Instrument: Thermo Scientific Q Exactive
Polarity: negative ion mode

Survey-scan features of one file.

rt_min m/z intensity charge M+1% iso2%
7.19 481.164 2.6e5 1 22 -
7.19 261.002 5.9e4 - - -
7.20 145.118 3.8e5 - - -
7.20 107.025 7.0e4 - - -
7.21 143.046 5.3e4 - - -
7.24 145.005 3.5e5 - - -
7.25 152.986 6.4e4 - - -
7.25 97.041 6.2e4 - - -
7.25 201.077 5.3e4 - - -
7.26 126.905 2.9e5 - - -
7.26 105.955 1.7e5 - - -
7.27 173.082 8.3e4 - - -
7.27 221.066 5.5e4 - - -
7.28 272.086 3.1e5 - - -
7.28 250.104 5.4e4 - - -
7.30 104.001 8.4e4 - - -
7.30 166.036 5.1e4 - - -
7.30 126.020 4.6e4 - - -
7.32 119.076 2.3e5 - - -
7.32 130.051 7.6e4 - - -
7.32 157.062 5.9e4 - - -
7.33 135.045 1.1e5 - - -
7.34 186.038 4.2e5 - - -
7.34 119.008 5.4e4 - - -
7.34 100.040 5.1e4 - - -
7.35 252.021 1.1e5 - - -
7.35 294.068 1.0e5 - - -
7.35 166.996 7.7e4 - - -
7.35 313.065 7.0e4 - - -
7.35 229.992 6.8e4 - - -
7.35 335.047 6.3e4 - - -
7.35 105.019 5.3e4 - - -
7.36 105.039 3.0e5 - - -
7.37 72.009 2.1e5 - - -
7.37 227.937 9.2e4 - - -
7.37 144.030 4.9e4 - - -
7.38 251.070 2.6e5 - - -
7.38 131.046 8.8e4 - - -
7.38 268.041 6.5e4 - - -
7.38 269.003 5.3e4 - - -
